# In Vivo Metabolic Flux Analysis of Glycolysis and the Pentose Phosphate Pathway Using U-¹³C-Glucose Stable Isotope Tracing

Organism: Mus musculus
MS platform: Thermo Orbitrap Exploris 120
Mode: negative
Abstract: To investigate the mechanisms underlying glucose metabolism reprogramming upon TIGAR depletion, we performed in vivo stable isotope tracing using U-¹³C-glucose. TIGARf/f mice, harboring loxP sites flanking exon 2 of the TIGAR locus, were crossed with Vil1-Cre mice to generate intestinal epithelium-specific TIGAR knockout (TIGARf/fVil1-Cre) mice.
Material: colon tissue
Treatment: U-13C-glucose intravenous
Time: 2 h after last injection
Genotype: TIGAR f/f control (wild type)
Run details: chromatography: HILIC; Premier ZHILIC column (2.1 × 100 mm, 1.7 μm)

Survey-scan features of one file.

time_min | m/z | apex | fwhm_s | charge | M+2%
5.05 | 133.0143 | 3.5e5 | 4 | - | -
5.05 | 71.0139 | 2.7e5 | 5 | - | -
5.05 | 487.0193 | 2.2e5 | 2 | - | -
5.06 | 147.0299 | 1.5e6 | 3 | - | -
5.06 | 938.1160 | 4.3e5 | 2 | 1 | -
5.06 | 666.1430 | 4.1e5 | 2 | 1 | -
5.06 | 362.0857 | 3.5e5 | 2 | - | -
5.06 | 881.1991 | 2.8e5 | 2 | 1 | -
5.06 | 115.0037 | 2.6e5 | 4 | - | -
5.06 | 937.1178 | 2.4e5 | 2 | - | -
5.06 | 195.0510 | 2.1e6 | 3 | 1 | 2
5.06 | 700.0799 | 1.9e6 | 2 | - | -
5.06 | 429.1044 | 1.5e6 | 2 | 1 | -
5.06 | 330.9873 | 1.3e6 | 4 | 1 | -
5.06 | 467.0603 | 9.7e5 | 2 | 1 | 11
5.06 | 314.9734 | 6.9e5 | 2 | 1 | -
5.06 | 134.8947 | 6.9e5 | 4 | - | -
5.06 | 859.2162 | 5.9e5 | 2 | 1 | -
5.06 | 203.0867 | 5.6e5 | 3 | - | -
5.06 | 77.8980 | 5.1e5 | 2 | - | -
5.06 | 168.9894 | 5.0e5 | 6 | - | -
5.06 | 277.9527 | 3.5e5 | 2 | - | -
5.06 | 99.0088 | 3.2e5 | 5 | - | -
5.06 | 171.0064 | 2.6e5 | 3 | - | -
5.06 | 152.9958 | 1.9e6 | 3 | - | -
5.06 | 202.0788 | 1.2e6 | 3 | 1 | -
5.06 | 485.0242 | 7.7e5 | 3 | - | -
5.06 | 101.0244 | 5.0e5 | 3 | - | -
5.06 | 311.9794 | 4.5e5 | 2 | - | -
5.06 | 215.0457 | 3.9e5 | 2 | 1 | -
5.06 | 165.0405 | 3.1e5 | 5 | - | -
5.06 | 688.1245 | 3.1e5 | 2 | - | -
5.06 | 315.9722 | 2.9e5 | 2 | - | -
5.06 | 290.0340 | 2.8e5 | 2 | - | -
5.06 | 723.0604 | 2.6e5 | 3 | - | -
5.07 | 131.0350 | 4.0e5 | 2 | - | -
5.07 | 290.1270 | 3.0e5 | 2 | 1 | -
5.07 | 145.0143 | 2.9e5 | 2 | - | -
5.07 | 625.2572 | 2.4e5 | 3 | - | -
5.07 | 195.0510 | 1.9e6 | 2 | - | -
5.07 | 201.0711 | 4.1e5 | 3 | - | -
5.07 | 331.9850 | 2.7e5 | 4 | - | -
5.07 | 98.9491 | 2.5e5 | 12 | - | -
5.08 | 288.1201 | 1.0e6 | 3 | - | -
5.08 | 306.9428 | 4.3e5 | 4 | - | -
5.08 | 289.1235 | 3.9e5 | 2 | - | -
5.08 | 190.9860 | 3.1e5 | 6 | - | -
5.08 | 201.0255 | 7.0e5 | 4 | - | -
5.08 | 116.0353 | 3.3e5 | 2 | - | -
5.08 | 236.0776 | 3.2e5 | 2 | 1 | -
5.08 | 342.9194 | 2.3e5 | 2 | - | -
5.09 | 87.0087 | 7.2e5 | 2 | - | -
5.09 | 240.8708 | 2.5e5 | 7 | - | -
5.09 | 136.8917 | 2.3e5 | 18 | - | -
5.10 | 168.9893 | 3.9e5 | 2 | - | -
5.10 | 114.9341 | 2.7e5 | 6 | - | -
5.10 | 239.1150 | 2.5e5 | 3 | 1 | -
5.10 | 192.9114 | 2.5e5 | 6 | - | -
5.10 | 176.8953 | 2.3e5 | 3 | - | -
5.11 | 195.9058 | 7.1e5 | 6 | 1 | 4
5.11 | 191.9838 | 7.4e5 | 12 | - | -
5.11 | 236.9769 | 4.0e5 | 28 | - | -
5.11 | 216.9812 | 2.2e5 | 3 | 1 | -
5.13 | 141.0169 | 1.8e6 | 4 | - | -
5.13 | 236.9713 | 1.7e6 | 15 | - | -
5.13 | 112.0517 | 9.0e5 | 3 | - | -
5.13 | 211.9292 | 2.6e5 | 5 | - | -
5.13 | 117.9287 | 6.5e5 | 6 | 1 | -
5.13 | 176.8953 | 2.3e5 | 4 | - | -
5.15 | 201.0255 | 7.3e5 | 6 | - | -
5.15 | 190.9860 | 2.8e5 | 5 | - | -
5.15 | 229.9299 | 2.4e5 | 6 | - | -
5.15 | 141.0169 | 1.6e6 | 2 | - | -
5.15 | 112.0517 | 8.4e5 | 2 | - | -
5.16 | 272.8832 | 2.2e5 | 6 | - | -
5.18 | 195.0510 | 1.2e6 | 1 | - | -
5.18 | 383.9782 | 3.2e5 | 2 | - | -
5.18 | 111.0088 | 6.1e5 | 1 | - | -
5.19 | 328.0585 | 1.6e6 | 4 | - | -
5.19 | 147.0299 | 8.8e5 | 2 | 1 | -
5.19 | 334.0715 | 6.7e5 | 2 | 1 | -
5.19 | 691.0617 | 2.7e5 | 2 | - | -
5.19 | 366.9973 | 2.4e5 | 5 | - | -
5.19 | 87.0087 | 1.7e6 | 2 | - | -
5.19 | 179.0561 | 8.8e5 | 5 | - | -
5.19 | 344.0322 | 6.1e5 | 3 | 1 | -
5.19 | 651.1166 | 5.7e5 | 3 | 1 | -
5.19 | 232.9536 | 5.4e5 | 5 | - | -
5.19 | 692.0601 | 4.2e5 | 2 | 1 | -
5.19 | 326.9904 | 3.2e5 | 2 | - | -
5.19 | 323.9963 | 2.5e5 | 3 | - | -
5.20 | 635.1424 | 1.6e6 | 2 | 1 | 19
5.20 | 289.0694 | 1.0e6 | 3 | - | -
5.20 | 307.9802 | 5.3e5 | 4 | 1 | -
5.20 | 404.0074 | 4.6e5 | 4 | - | -
5.20 | 669.1340 | 2.8e5 | 3 | - | -
5.20 | 978.1631 | 2.4e5 | 2 | - | -
5.20 | 271.0856 | 2.3e5 | 4 | - | -
5.20 | 409.0115 | 2.3e5 | 3 | - | -
5.20 | 128.0353 | 1.4e6 | 3 | 1 | -
5.20 | 160.0074 | 1.3e6 | 3 | - | -
5.20 | 192.0231 | 8.0e5 | 4 | 1 | 16
5.20 | 179.0462 | 5.6e5 | 3 | - | -
5.20 | 203.0822 | 3.8e5 | 4 | - | -
5.20 | 92.0345 | 2.8e5 | 58 | - | -
5.20 | 74.0247 | 2.8e5 | 3 | - | -
5.20 | 290.0617 | 2.7e5 | 2 | - | -
5.20 | 669.0800 | 2.0e6 | 2 | - | -
5.20 | 111.0088 | 1.9e6 | 4 | - | -
5.20 | 195.0510 | 1.6e6 | 4 | - | -
5.20 | 89.0244 | 1.5e6 | 2 | - | -
5.20 | 613.1602 | 1.1e6 | 3 | 1 | 23
5.20 | 112.0517 | 1.0e6 | 6 | - | -
5.20 | 133.0143 | 8.3e5 | 6 | - | -
5.20 | 76.5195 | 5.2e5 | 3 | - | -
5.20 | 329.0620 | 2.8e5 | 4 | - | -
5.20 | 234.9491 | 2.2e5 | 4 | - | -
5.20 | 228.0990 | 2.1e5 | 2 | - | -
5.21 | 143.0462 | 1.5e6 | 3 | 1 | -
5.21 | 363.9916 | 1.2e6 | 4 | 1 | -
5.21 | 177.0339 | 1.2e6 | 3 | 1 | -
5.21 | 203.0866 | 1.2e6 | 4 | - | -
5.21 | 671.0774 | 1.1e6 | 3 | 1 | 21
5.21 | 147.0299 | 9.5e5 | 4 | - | -
5.21 | 210.0884 | 8.3e5 | 3 | 1 | -
5.21 | 201.0710 | 7.4e5 | 4 | 1 | 17
5.21 | 310.0791 | 6.1e5 | 2 | - | -
5.21 | 574.1557 | 5.8e5 | 3 | 1 | 20
5.21 | 275.0990 | 4.2e5 | 3 | - | -
5.21 | 88.0404 | 4.0e5 | 20 | - | -
5.21 | 413.0806 | 3.5e5 | 5 | - | -
5.21 | 193.0264 | 3.5e5 | 3 | - | -
5.21 | 173.0091 | 3.1e5 | 5 | - | -
5.21 | 276.1023 | 2.7e5 | 4 | - | -
5.21 | 231.0445 | 2.7e5 | 3 | - | -
5.21 | 291.0760 | 2.2e5 | 2 | - | -
5.21 | 977.1639 | 2.2e5 | 2 | - | -
5.21 | 72.5715 | 7.0e5 | 1 | - | -
5.21 | 134.0472 | 5.3e5 | 9 | - | -
5.21 | 112.0121 | 3.4e5 | 4 | - | -
5.21 | 572.2316 | 3.2e5 | 5 | - | -
5.21 | 498.1036 | 2.2e5 | 4 | - | -
5.22 | 270.0823 | 3.7e5 | 4 | - | -
5.22 | 290.0728 | 3.6e5 | 3 | - | -
5.22 | 1017.1418 | 3.1e5 | 2 | 1 | -
5.22 | 130.0227 | 2.2e5 | 4 | - | -
5.22 | 658.1568 | 5.6e5 | 3 | 1 | -
5.22 | 290.0340 | 4.8e5 | 4 | - | -
5.22 | 72.6829 | 2.3e5 | 2 | - | -
5.23 | 614.1351 | 1.2e6 | 3 | 1 | -
5.23 | 675.1216 | 6.5e5 | 3 | 1 | 17
5.23 | 168.9893 | 5.7e5 | 7 | - | -
5.23 | 691.0954 | 2.8e5 | 2 | - | -
5.23 | 286.9866 | 2.2e5 | 4 | - | -
5.23 | 129.0194 | 1.3e6 | 6 | - | -
5.23 | 349.0658 | 1.2e6 | 3 | - | -
5.23 | 351.0724 | 1.1e6 | 3 | 1 | -
5.23 | 350.0692 | 8.7e5 | 3 | - | -
5.23 | 165.0404 | 3.1e5 | 4 | - | -
5.24 | 134.0471 | 7.3e5 | 1 | - | -
5.24 | 347.0528 | 7.1e5 | 4 | - | -
5.24 | 710.0573 | 5.7e5 | 3 | 1 | 21
5.24 | 709.0592 | 3.2e5 | 3 | - | -
5.24 | 161.0456 | 1.1e6 | 2 | 1 | 9
5.24 | 85.0295 | 9.0e5 | 3 | - | -
5.24 | 538.0828 | 4.5e5 | 2 | - | -
5.25 | 462.9942 | 5.7e5 | 3 | - | -
5.25 | 428.0588 | 4.8e5 | 2 | - | -
5.25 | 461.9967 | 4.3e5 | 2 | - | -
5.25 | 443.9867 | 3.0e5 | 2 | - | -
5.25 | 424.0330 | 2.5e5 | 2 | - | -
5.25 | 418.0018 | 2.5e5 | 2 | - | -
5.25 | 450.9977 | 2.2e5 | 2 | - | -
5.25 | 448.9911 | 2.1e5 | 3 | - | -
5.25 | 216.8538 | 6.0e5 | 3 | - | -
5.25 | 715.1006 | 2.4e5 | 2 | 1 | -
5.26 | 134.0472 | 7.6e5 | 9 | - | -
5.26 | 195.9058 | 3.5e5 | 3 | - | -
5.26 | 231.0986 | 2.4e5 | 2 | - | -
5.26 | 116.9286 | 2.0e6 | 3 | - | -
5.26 | 191.9838 | 6.2e5 | 4 | - | -
5.27 | 195.0510 | 1.0e6 | 2 | - | -
5.27 | 304.0787 | 6.2e5 | 6 | - | -
5.27 | 158.9391 | 6.4e5 | 2 | - | -
5.27 | 110.9851 | 5.4e5 | 2 | - | -
5.27 | 1009.1643 | 3.5e5 | 3 | 1 | 22
5.27 | 335.0749 | 3.4e5 | 2 | 1 | -
5.27 | 73.5673 | 3.0e5 | 1 | - | -
5.27 | 197.8945 | 2.4e5 | 2 | - | -
5.27 | 562.0358 | 2.3e5 | 3 | 1 | -
5.28 | 808.1185 | 7.5e5 | 3 | 1 | 11
5.28 | 719.0194 | 4.4e5 | 2 | 1 | 21
5.28 | 146.0456 | 7.1e5 | 2 | - | -
5.28 | 969.1853 | 4.0e5 | 3 | 1 | 28
5.28 | 666.1152 | 3.5e5 | 3 | - | -
5.28 | 425.0806 | 2.5e5 | 2 | 1 | -
5.29 | 102.0560 | 2.3e5 | 1 | - | -
5.29 | 684.0838 | 2.3e5 | 2 | - | -
5.29 | 545.0706 | 8.7e5 | 3 | 1 | 10
5.29 | 147.0492 | 8.7e5 | 1 | - | -
5.29 | 133.0143 | 8.7e5 | 1 | - | -
5.29 | 190.9515 | 7.4e5 | 1 | - | -
5.29 | 71.0138 | 6.7e5 | 5 | - | -
5.29 | 544.0672 | 6.5e5 | 3 | - | -
5.29 | 667.1186 | 4.6e5 | 3 | 1 | -
5.29 | 73.5673 | 4.2e5 | 2 | - | -
5.29 | 227.9240 | 3.7e5 | 2 | - | -
5.30 | 652.0464 | 3.4e5 | 2 | - | -
5.30 | 779.1109 | 2.4e5 | 2 | - | -
5.30 | 192.0230 | 1.3e6 | 1 | - | -
5.30 | 129.0385 | 1.1e6 | 1 | - | -
5.30 | 149.0556 | 7.2e5 | 1 | - | -
5.30 | 130.0417 | 6.7e5 | 1 | - | -
5.30 | 943.0046 | 4.1e5 | 2 | - | -
5.30 | 222.9778 | 9.2e5 | 2 | - | -
5.30 | 100.9336 | 9.1e5 | 1 | - | -
5.30 | 796.0764 | 5.6e5 | 2 | 1 | -
5.30 | 212.9089 | 3.4e5 | 2 | - | -
5.30 | 99.9256 | 2.2e5 | 2 | - | -
5.31 | 190.9516 | 2.0e6 | 2 | - | -
5.31 | 195.0510 | 1.9e6 | 3 | 1 | -
5.31 | 129.0194 | 1.5e6 | 4 | - | -
5.31 | 194.9004 | 1.3e6 | 3 | - | -
5.31 | 211.9107 | 1.1e6 | 3 | - | -
5.31 | 179.8845 | 9.1e5 | 3 | 1 | -
5.31 | 180.9000 | 8.2e5 | 2 | - | -
5.31 | 165.0405 | 7.6e5 | 3 | - | -
5.31 | 173.0091 | 7.6e5 | 5 | - | -
5.31 | 198.8932 | 6.7e5 | 4 | - | -
5.31 | 376.9265 | 6.1e5 | 2 | - | -
5.31 | 809.1548 | 5.3e5 | 2 | 1 | 29
5.31 | 208.9160 | 4.4e5 | 4 | - | -
5.31 | 101.0244 | 4.4e5 | 8 | - | -
5.31 | 175.0248 | 3.9e5 | 5 | - | -
5.31 | 253.0500 | 3.0e5 | 2 | - | -
5.31 | 382.8698 | 2.6e5 | 2 | - | -
5.31 | 391.8879 | 2.6e5 | 1 | - | -
5.31 | 96.9694 | 2.5e5 | 3 | - | -
5.31 | 238.0391 | 2.4e5 | 1 | - | -
5.31 | 250.9184 | 2.2e5 | 1 | - | -
5.31 | 446.1417 | 1.7e6 | 3 | 1 | -
5.31 | 225.0616 | 1.3e6 | 3 | - | -
5.31 | 281.9839 | 6.8e5 | 2 | - | -
5.31 | 866.0739 | 6.5e5 | 2 | 1 | 25
5.31 | 865.0744 | 5.2e5 | 2 | - | -
5.31 | 615.1542 | 5.0e5 | 3 | - | -
5.31 | 298.0238 | 4.5e5 | 3 | - | -
5.31 | 453.1016 | 4.1e5 | 1 | - | -
5.31 | 221.0771 | 3.8e5 | 2 | - | -
5.31 | 282.0384 | 3.8e5 | 2 | - | -
5.31 | 288.0584 | 3.5e5 | 1 | - | -
5.31 | 184.9709 | 3.3e5 | 3 | - | -
5.31 | 313.9582 | 3.3e5 | 1 | - | -
5.31 | 200.0564 | 3.0e5 | 4 | - | -
5.31 | 503.8805 | 2.8e5 | 2 | - | -
5.31 | 219.0704 | 2.8e5 | 2 | - | -
5.31 | 204.0513 | 2.8e5 | 2 | - | -
5.31 | 280.0204 | 2.7e5 | 3 | - | -
5.31 | 178.0721 | 2.7e5 | 2 | - | -
5.31 | 321.1304 | 2.4e5 | 4 | - | -
5.31 | 132.0487 | 2.3e5 | 2 | - | -
5.31 | 220.0737 | 2.2e5 | 2 | - | -
5.31 | 80.9633 | 2.2e5 | 2 | - | -
5.31 | 194.0294 | 2.2e5 | 1 | - | -
5.31 | 98.0247 | 2.1e5 | 2 | - | -
5.32 | 104.0628 | 2.0e6 | 2 | - | -
5.32 | 133.0143 | 1.8e6 | 5 | - | -
5.32 | 188.9626 | 1.7e6 | 2 | - | -
5.32 | 262.9845 | 1.0e6 | 2 | - | -
5.32 | 218.0670 | 9.5e5 | 2 | - | -
5.32 | 261.9866 | 9.2e5 | 2 | 1 | 49
5.32 | 315.0809 | 8.8e5 | 2 | - | -
5.32 | 314.9561 | 8.5e5 | 2 | - | -
5.32 | 193.0264 | 7.7e5 | 5 | - | -
5.32 | 314.0188 | 7.6e5 | 4 | - | -
5.32 | 342.9112 | 6.3e5 | 2 | - | -
5.32 | 105.0661 | 6.0e5 | 2 | - | -
5.32 | 285.0487 | 4.2e5 | 2 | - | -
5.32 | 316.0843 | 4.2e5 | 2 | - | -
5.32 | 139.9810 | 4.1e5 | 2 | - | -
5.32 | 176.8898 | 3.9e5 | 4 | - | -
5.32 | 227.9606 | 3.9e5 | 2 | - | -
5.32 | 352.0232 | 3.5e5 | 3 | - | -
5.32 | 244.9740 | 2.9e5 | 3 | - | -
5.32 | 266.9399 | 2.3e5 | 3 | - | -
5.32 | 151.0627 | 2.3e5 | 1 | - | -
5.32 | 349.0187 | 1.9e6 | 2 | 1 | 38
5.32 | 89.0244 | 1.8e6 | 8 | - | -
5.32 | 87.0087 | 1.7e6 | 5 | - | -
5.32 | 350.0164 | 1.7e6 | 2 | - | -
5.32 | 245.9712 | 1.4e6 | 2 | 1 | -
5.32 | 131.0454 | 1.1e6 | 2 | - | -
5.32 | 290.0340 | 1.1e6 | 3 | - | -
5.32 | 88.0403 | 9.7e5 | 2 | - | -
5.32 | 265.1480 | 9.6e5 | 4 | - | -
5.32 | 165.9601 | 9.6e5 | 3 | - | -
5.32 | 184.9741 | 7.4e5 | 2 | - | -
5.32 | 243.9762 | 6.6e5 | 3 | - | -
5.32 | 185.9774 | 5.0e5 | 1 | - | -
5.32 | 99.0088 | 4.3e5 | 7 | - | -
5.32 | 168.0278 | 4.2e5 | 3 | - | -
5.32 | 278.0341 | 3.9e5 | 4 | - | -
5.32 | 134.0176 | 3.8e5 | 4 | - | -
5.32 | 553.9405 | 3.2e5 | 1 | - | -
5.32 | 458.0476 | 2.9e5 | 2 | - | -
5.32 | 180.8827 | 2.4e5 | 2 | - | -
5.32 | 371.0007 | 2.4e5 | 2 | - | -
5.33 | 201.0710 | 2.0e6 | 2 | - | -
5.33 | 279.0584 | 7.1e5 | 2 | - | -
5.33 | 476.0108 | 6.0e5 | 1 | - | -
5.33 | 578.1236 | 4.2e5 | 3 | - | -
5.33 | 777.2070 | 3.8e5 | 4 | - | -
5.33 | 273.3435 | 3.2e5 | 2 | - | -
5.33 | 278.0546 | 2.8e5 | 1 | - | -
5.33 | 317.0875 | 2.4e5 | 1 | - | -
5.33 | 795.1979 | 2.4e5 | 2 | - | -
5.33 | 363.0376 | 2.3e5 | 2 | - | -
5.33 | 246.9712 | 2.2e5 | 3 | - | -
5.33 | 477.0084 | 1.5e6 | 2 | 1 | -
5.33 | 241.0119 | 1.0e6 | 2 | - | -
5.33 | 426.9868 | 8.6e5 | 3 | - | -
5.33 | 936.1465 | 6.3e5 | 2 | 1 | -
5.33 | 276.0455 | 5.0e5 | 3 | - | -
5.33 | 272.7331 | 3.1e5 | 2 | - | -
5.33 | 135.0299 | 3.1e5 | 6 | - | -
5.34 | 192.0231 | 2.0e6 | 4 | 1 | -
5.34 | 336.0010 | 6.4e5 | 4 | - | -
5.34 | 75.0088 | 6.1e5 | 4 | - | -
5.34 | 442.0732 | 5.6e5 | 2 | - | -
5.34 | 335.0031 | 5.1e5 | 3 | - | -
5.34 | 337.0043 | 4.2e5 | 3 | - | -
5.34 | 277.0516 | 3.0e5 | 2 | - | -
5.34 | 606.7501 | 2.8e5 | 3 | - | -
5.34 | 210.9137 | 2.5e5 | 2 | - | -
5.34 | 120.0316 | 2.3e5 | 28 | - | -
5.34 | 843.1107 | 7.6e5 | 1 | - | -
5.34 | 620.1009 | 7.6e5 | 2 | - | -
5.34 | 715.9933 | 7.2e5 | 2 | - | -
5.34 | 407.0124 | 5.5e5 | 2 | - | -
5.34 | 408.9763 | 5.2e5 | 2 | - | -
5.34 | 751.0547 | 3.5e5 | 2 | - | -
5.34 | 990.0385 | 3.4e5 | 1 | - | -
5.34 | 569.0654 | 1.4e6 | 2 | 1 | -
5.34 | 541.1175 | 8.5e5 | 3 | 1 | -
5.34 | 878.0464 | 7.6e5 | 2 | - | -
5.34 | 585.0390 | 6.5e5 | 2 | - | -
5.34 | 720.1867 | 2.7e5 | 2 | - | -
5.35 | 737.0392 | 3.9e5 | 1 | - | -
5.35 | 759.0209 | 2.6e5 | 1 | - | -
5.35 | 130.0874 | 2.3e5 | 6 | - | -
5.35 | 279.2330 | 2.3e5 | 38 | - | -
5.35 | 116.9285 | 1.2e6 | 4 | - | -
5.35 | 462.9928 | 8.9e5 | 2 | 1 | -
5.35 | 158.9391 | 7.9e5 | 12 | - | -
5.35 | 461.9953 | 6.1e5 | 2 | - | -
5.35 | 428.0576 | 5.2e5 | 2 | - | -
5.35 | 135.0403 | 3.9e5 | 2 | - | -
5.36 | 115.0037 | 1.7e6 | 5 | - | -
5.36 | 100.9336 | 1.8e6 | 1 | - | -
5.36 | 288.8878 | 1.8e6 | 6 | 1 | -
5.36 | 134.0370 | 1.3e6 | 3 | - | -
5.36 | 89.0437 | 7.8e5 | 2 | - | -
5.36 | 307.1147 | 4.5e5 | 4 | - | -
5.36 | 114.0197 | 4.5e5 | 4 | - | -
5.36 | 84.9387 | 3.2e5 | 2 | - | -
5.36 | 270.8772 | 2.9e5 | 6 | - | -
5.36 | 608.1502 | 2.2e5 | 2 | - | -
5.36 | 90.0469 | 2.2e5 | 1 | - | -
5.37 | 247.9711 | 1.7e6 | 5 | 1 | 46
5.37 | 320.9875 | 8.2e5 | 2 | 1 | 43
5.37 | 168.9894 | 5.5e5 | 9 | - | -
5.37 | 357.9827 | 2.4e5 | 3 | - | -
5.37 | 231.0623 | 1.1e6 | 2 | 1 | 6
5.37 | 125.9653 | 9.8e5 | 2 | 1 | -
5.37 | 321.9853 | 9.3e5 | 3 | - | -
5.37 | 115.9207 | 8.2e5 | 2 | - | -
5.37 | 71.0138 | 5.0e5 | 2 | - | -
5.37 | 231.9556 | 3.5e5 | 3 | - | -
5.37 | 116.0070 | 3.2e5 | 5 | - | -
5.37 | 228.9446 | 2.3e5 | 3 | - | -
5.37 | 225.0993 | 2.1e5 | 2 | - | -
5.38 | 143.9758 | 7.8e5 | 3 | - | -
5.38 | 272.8832 | 4.4e5 | 6 | - | -
5.38 | 99.9258 | 3.7e5 | 5 | - | -
5.38 | 287.0498 | 3.0e5 | 2 | - | -
5.38 | 343.9671 | 2.6e5 | 3 | - | -
5.38 | 90.0471 | 2.2e5 | 1 | - | -
5.38 | 147.0299 | 7.7e5 | 2 | 1 | -
5.38 | 124.0074 | 3.9e5 | 1 | - | -
5.39 | 325.9909 | 2.3e5 | 3 | - | -
5.39 | 135.0410 | 2.5e5 | 1 | - | -
5.39 | 224.9245 | 2.4e5 | 4 | - | -
5.39 | 133.0143 | 8.7e5 | 3 | - | -
5.39 | 265.0830 | 5.4e5 | 2 | 1 | -
5.40 | 124.0074 | 2.1e6 | 1 | - | -
5.40 | 111.0088 | 7.7e5 | 1 | - | -
5.40 | 243.0622 | 3.3e5 | 2 | 1 | -
5.40 | 441.2031 | 2.2e5 | 11 | - | -
5.40 | 168.9893 | 4.4e5 | 1 | - | -
5.40 | 192.9114 | 2.6e5 | 10 | - | -
